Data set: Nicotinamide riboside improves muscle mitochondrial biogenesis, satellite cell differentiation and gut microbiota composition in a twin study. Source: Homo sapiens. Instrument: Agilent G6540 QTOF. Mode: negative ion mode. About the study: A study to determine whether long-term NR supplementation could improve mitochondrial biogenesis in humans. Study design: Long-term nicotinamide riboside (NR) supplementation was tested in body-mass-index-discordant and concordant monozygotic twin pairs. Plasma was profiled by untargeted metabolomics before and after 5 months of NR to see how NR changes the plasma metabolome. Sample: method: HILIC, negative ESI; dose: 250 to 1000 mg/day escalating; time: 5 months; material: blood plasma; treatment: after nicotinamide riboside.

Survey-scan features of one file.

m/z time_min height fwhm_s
772.994 4.08 1.0e3 6
354.993 4.08 1.0e3 10
490.995 4.09 1.4e3 42
562.999 4.09 1.4e3 31
676.994 4.09 1.2e3 7
456.998 4.09 1.0e3 5
653.000 4.09 1.0e3 22
719.002 4.09 9.5e2 4
524.996 4.10 1.3e3 43
574.996 4.10 1.1e3 20
298.998 4.10 1.0e3 15
629.005 4.10 1.0e3 15
733.000 4.10 9.7e2 31
585.000 4.11 1.4e3 34
625.004 4.11 1.3e3 8
410.993 4.11 1.3e3 29
412.994 4.11 1.3e3 32
564.998 4.11 1.2e3 31
428.997 4.11 1.1e3 23
744.987 4.11 9.4e2 10
332.997 4.12 1.5e3 53
424.992 4.12 1.2e3 20
817.006 4.12 1.0e3 17
256.988 4.12 9.9e2 5
827.007 4.12 9.9e2 18
566.998 4.13 1.4e3 53
336.989 4.13 1.3e3 3
622.998 4.13 1.2e3 39
569.000 4.13 1.1e3 22
767.003 4.13 1.1e3 21
865.005 4.13 1.1e3 53
446.997 4.13 1.0e3 18
741.002 4.13 9.9e2 33
715.000 4.14 1.4e3 62
250.993 4.14 1.3e3 31
560.997 4.14 1.3e3 15
228.991 4.14 1.3e3 50
719.008 4.14 1.2e3 13
398.998 4.14 1.2e3 34
236.979 4.14 1.0e3 11
456.990 4.14 9.9e2 7
895.005 4.14 9.2e2 40
384.994 4.15 1.4e3 41
496.998 4.15 1.3e3 34
651.004 4.15 1.2e3 20
773.003 4.15 1.2e3 23
532.994 4.15 1.1e3 18
877.004 4.15 1.1e3 41
825.006 4.15 1.0e3 34
330.992 4.15 9.2e2 5
314.991 4.16 1.4e3 22
697.003 4.16 1.4e3 29
396.993 4.16 1.4e3 24
548.999 4.16 1.3e3 29
596.999 4.16 1.2e3 26
534.998 4.16 1.2e3 45
646.998 4.16 1.2e3 54
630.996 4.16 1.2e3 48
659.001 4.16 1.2e3 23
632.998 4.16 1.2e3 40
576.997 4.16 1.1e3 17
474.990 4.16 1.1e3 23
751.005 4.16 1.1e3 17
787.003 4.16 1.0e3 18
624.999 4.16 1.0e3 14
735.003 4.16 9.5e2 40
520.996 4.17 1.4e3 39
420.996 4.17 1.4e3 22
637.001 4.17 1.2e3 40
488.995 4.17 1.2e3 37
296.998 4.17 1.2e3 12
648.999 4.17 1.2e3 60
526.997 4.17 1.2e3 24
642.996 4.17 1.1e3 13
689.003 4.17 1.1e3 14
737.001 4.17 1.0e3 10
684.998 4.17 1.0e3 12
809.001 4.17 9.6e2 30
550.996 4.18 1.5e3 21
430.992 4.18 1.4e3 10
502.998 4.18 1.4e3 32
463.001 4.18 1.3e3 5
342.994 4.18 1.2e3 9
626.995 4.18 1.2e3 7
605.003 4.18 1.1e3 11
807.005 4.18 1.1e3 17
606.998 4.18 1.0e3 26
602.994 4.18 1.0e3 4
788.996 4.18 1.0e3 25
857.010 4.18 9.9e2 12
875.009 4.18 9.7e2 10
370.994 4.19 1.3e3 28
346.997 4.19 1.1e3 11
588.996 4.19 1.1e3 5
700.998 4.19 1.1e3 31
667.000 4.19 1.1e3 30
661.003 4.19 1.0e3 21
793.013 4.19 9.6e2 9
436.993 4.20 1.4e3 23
366.997 4.20 1.3e3 17
424.995 4.20 1.3e3 5
322.991 4.20 1.3e3 37
330.985 4.20 1.2e3 5
364.992 4.20 1.2e3 17
480.997 4.20 1.2e3 4
537.003 4.20 1.2e3 10
378.999 4.20 1.1e3 3
284.998 4.20 1.1e3 9
823.009 4.20 1.1e3 11
843.006 4.20 1.0e3 42
783.010 4.20 1.0e3 7
819.002 4.20 9.8e2 9
304.992 4.20 9.8e2 7
282.997 4.20 9.8e2 10
784.996 4.20 9.5e2 4
368.993 4.21 1.4e3 10
274.995 4.21 1.3e3 10
464.996 4.21 1.3e3 6
320.996 4.21 1.2e3 20
752.996 4.21 1.1e3 8
683.002 4.21 1.1e3 35
538.996 4.21 1.1e3 14
833.003 4.21 1.1e3 28
316.993 4.21 1.1e3 17
821.006 4.21 1.0e3 31
336.993 4.21 1.0e3 4
841.008 4.21 1.0e3 11
736.993 4.21 9.8e2 5
702.998 4.21 9.4e2 8
799.006 4.21 9.3e2 7
466.994 4.22 1.5e3 9
340.995 4.22 1.4e3 10
280.986 4.22 1.4e3 23
402.994 4.22 1.2e3 17
500.996 4.22 1.1e3 9
863.005 4.22 9.2e2 8
791.002 4.22 9.2e2 57
506.995 4.24 1.4e3 39
430.997 4.24 1.2e3 7
462.995 4.24 1.2e3 26
330.992 4.24 1.2e3 6
669.003 4.24 1.2e3 27
672.997 4.24 1.2e3 28
522.990 4.24 1.1e3 8
468.991 4.24 1.1e3 25
270.988 4.24 1.1e3 12
556.999 4.24 1.0e3 7
787.000 4.24 1.0e3 9
757.002 4.24 9.6e2 31
654.998 4.25 1.2e3 34
584.993 4.25 1.1e3 14
360.990 4.25 1.0e3 9
577.002 4.25 1.0e3 5
272.993 4.25 1.0e3 7
414.995 4.26 1.2e3 13
811.003 4.27 1.2e3 18
306.996 4.27 1.1e3 20
753.007 4.27 1.1e3 8
638.994 4.27 1.0e3 21
707.002 4.27 1.0e3 23
798.999 4.27 9.7e2 20
601.000 4.28 1.2e3 18
352.990 4.28 1.2e3 13
518.997 4.28 1.1e3 20
536.994 4.28 1.0e3 8
755.003 4.29 1.0e3 40
380.987 4.29 1.0e3 4
693.005 4.29 1.0e3 19
594.979 4.30 1.4e3 10
418.988 4.30 1.1e3 6
668.990 4.30 1.0e3 7
586.997 4.30 1.0e3 24
576.995 4.30 1.0e3 7
544.981 4.31 1.4e3 10
644.974 4.31 1.3e3 5
488.988 4.31 1.1e3 4
290.995 4.31 1.1e3 7
312.993 4.31 1.0e3 21
747.003 4.31 9.6e2 13
725.002 4.32 1.2e3 21
626.998 4.32 1.0e3 19
713.002 4.32 9.9e2 40
552.994 4.33 1.2e3 16
478.997 4.33 1.2e3 39
348.996 4.33 1.2e3 42
679.000 4.33 1.1e3 29
460.995 4.33 1.1e3 18
574.999 4.34 1.1e3 27
578.998 4.34 9.6e2 20
368.990 4.35 1.5e3 10
434.991 4.35 1.3e3 7
622.995 4.35 1.2e3 14
342.992 4.35 1.1e3 6
474.995 4.35 1.1e3 18
556.989 4.35 1.1e3 5
298.993 4.35 1.1e3 13
911.001 4.35 1.0e3 25
118.993 4.35 1.0e3 26
256.988 4.35 9.8e2 18
346.994 4.36 1.4e3 24
380.994 4.36 1.1e3 3
415.001 4.36 1.1e3 4
304.990 4.36 1.0e3 7
408.993 4.37 1.5e3 20
336.991 4.37 1.2e3 21
484.995 4.37 1.1e3 17
690.997 4.37 1.0e3 2
390.997 4.38 1.4e3 13
464.996 4.38 1.2e3 4
688.991 4.38 1.0e3 6
502.992 4.38 1.0e3 5
426.989 4.38 9.8e2 6
638.992 4.39 1.3e3 12
749.000 4.39 1.1e3 75
366.992 4.39 1.1e3 18
543.001 4.39 9.4e2 7
653.004 4.39 9.3e2 5
578.992 4.40 1.1e3 5
342.987 4.40 1.0e3 6
430.986 4.40 1.0e3 7
605.003 4.40 1.0e3 13
839.009 4.40 9.3e2 9
779.001 4.40 9.1e2 25
488.995 4.41 1.2e3 8
516.995 4.41 1.1e3 13
541.000 4.41 1.1e3 4
744.983 4.41 1.1e3 15
602.999 4.41 1.1e3 24
711.004 4.41 1.0e3 39
809.009 4.41 9.6e2 5
364.996 4.41 9.6e2 17
1033.994 4.41 9.5e2 26
644.970 4.42 1.4e3 9
376.994 4.42 1.3e3 7
400.990 4.42 1.3e3 11
572.994 4.42 1.3e3 10
372.998 4.42 1.3e3 25
532.998 4.42 1.2e3 23
569.001 4.42 1.1e3 13
566.995 4.42 1.1e3 6
402.993 4.42 1.0e3 11
707.000 4.42 1.0e3 7
703.001 4.42 9.7e2 8
332.995 4.43 1.4e3 19
432.997 4.43 1.4e3 11
410.995 4.43 1.2e3 18
620.999 4.43 1.2e3 41
284.996 4.43 1.2e3 15
826.993 4.43 1.1e3 15
652.993 4.43 9.9e2 11
486.999 4.43 9.9e2 10
714.997 4.43 9.7e2 9
592.996 4.44 1.3e3 21
634.999 4.44 1.3e3 26
730.996 4.44 9.6e2 7
810.999 4.44 9.6e2 10
675.011 4.44 9.4e2 6
993.010 4.44 9.3e2 10
442.997 4.44 9.2e2 15
597.000 4.45 1.4e3 17
259.000 4.45 1.2e3 27
322.995 4.45 1.1e3 4
380.990 4.45 1.1e3 12
729.002 4.45 1.1e3 10
704.998 4.45 1.0e3 8
306.996 4.45 1.0e3 4
739.002 4.45 9.6e2 13
829.001 4.45 9.5e2 6
554.999 4.46 1.2e3 30
694.982 4.46 1.2e3 11
352.993 4.46 1.2e3 10
506.995 4.46 1.1e3 14
418.997 4.46 1.1e3 12
690.998 4.46 1.1e3 7
421.001 4.46 1.1e3 11
538.999 4.46 9.6e2 10
472.995 4.47 1.4e3 12
300.992 4.47 1.4e3 23
482.996 4.47 1.3e3 19
609.001 4.47 1.1e3 23
414.992 4.47 1.0e3 7
624.997 4.47 9.6e2 12
468.997 4.48 1.1e3 8
428.995 4.48 1.1e3 21
629.000 4.48 1.1e3 24
662.999 4.48 9.9e2 13
660.995 4.48 9.6e2 9
544.974 4.49 1.2e3 8
378.996 4.49 1.2e3 11
468.989 4.49 1.1e3 10
567.002 4.49 9.8e2 18
873.002 4.49 9.7e2 21
723.002 4.49 9.6e2 15
718.995 4.49 9.2e2 4
330.986 4.50 1.3e3 7
450.997 4.50 1.2e3 12
500.998 4.50 1.2e3 6
424.998 4.50 1.0e3 6
847.002 4.50 9.6e2 20
399.001 4.50 9.2e2 7
494.980 4.51 1.3e3 8
368.990 4.51 1.2e3 4
348.993 4.51 1.1e3 6
636.999 4.51 1.1e3 12
642.997 4.51 9.8e2 9
440.997 4.52 1.4e3 8
694.964 4.52 1.4e3 6
602.991 4.52 1.2e3 6
588.993 4.52 1.1e3 13
454.996 4.52 1.1e3 11
540.992 4.52 1.1e3 8
584.998 4.52 1.0e3 14
711.009 4.52 1.0e3 4
342.983 4.52 1.0e3 5
615.005 4.52 1.0e3 7
436.991 4.52 9.7e2 7
404.992 4.52 9.3e2 5
388.991 4.53 1.5e3 10
488.997 4.53 1.2e3 4
598.995 4.53 1.1e3 20
396.994 4.53 1.1e3 7
520.992 4.53 1.1e3 15
426.997 4.53 1.1e3 3
504.999 4.53 1.1e3 7
732.996 4.53 1.0e3 4
406.995 4.53 1.0e3 4
576.996 4.53 9.7e2 7
687.001 4.53 9.2e2 9
340.998 4.54 1.3e3 4
526.993 4.54 1.2e3 6
587.006 4.54 1.1e3 4
480.994 4.54 1.1e3 11
590.995 4.54 1.1e3 23
458.992 4.54 1.1e3 4
464.998 4.54 1.0e3 5
403.000 4.54 9.7e2 4
320.994 4.54 9.3e2 14
288.993 4.55 1.3e3 3
500.991 4.55 9.8e2 4
408.996 4.55 9.7e2 7
446.992 4.55 9.6e2 10
635.001 4.55 9.4e2 6
633.003 4.57 1.2e3 15
368.985 4.57 1.2e3 3
894.841 4.67 1.1e3 10
1336.759 4.68 1.3e3 9
1166.789 4.68 9.5e2 11
826.856 4.69 1.4e3 10
638.991 4.69 9.4e2 18
1404.744 4.69 9.3e2 9
348.990 4.71 9.6e2 9
432.995 4.72 1.0e3 21
478.991 4.73 9.8e2 8
586.997 4.73 9.4e2 14
520.996 4.74 1.1e3 24
330.988 4.74 1.1e3 8
480.991 4.74 9.8e2 4
468.998 4.74 9.4e2 14
358.992 4.75 1.1e3 6
424.988 4.75 9.6e2 13
418.994 4.76 1.1e3 7
578.870 4.76 1.0e3 7
426.990 4.76 9.4e2 9
382.995 4.78 1.2e3 7
530.994 4.78 9.9e2 15
518.999 4.78 9.4e2 6
524.995 4.79 1.0e3 8
423.002 4.79 1.0e3 7
340.995 4.79 1.0e3 14
470.997 4.79 9.8e2 17
386.992 4.79 9.4e2 12
414.996 4.80 1.0e3 14
350.998 4.80 9.8e2 7
550.998 4.80 9.8e2 21
669.002 4.80 9.1e2 17
356.995 4.81 1.2e3 13
302.990 4.81 9.7e2 11
364.992 4.81 9.3e2 14
280.987 4.82 1.2e3 9
490.992 4.82 1.1e3 22
464.997 4.82 9.5e2 9
134.865 4.83 1.2e3 7
348.994 4.83 1.0e3 6
510.882 4.83 1.0e3 9
616.993 4.83 9.7e2 4
508.993 4.84 1.1e3 18
390.995 4.84 1.1e3 13
402.996 4.84 1.1e3 10
564.997 4.84 1.0e3 17
698.999 4.84 9.5e2 12
410.989 4.84 9.2e2 7
384.993 4.85 9.8e2 15
374.991 4.86 1.4e3 50
324.991 4.86 1.0e3 13
552.995 4.86 1.0e3 20
534.996 4.86 9.3e2 15
486.995 4.86 9.2e2 5
538.992 4.87 1.0e3 31
550.990 4.87 9.3e2 15
306.997 4.88 1.1e3 15
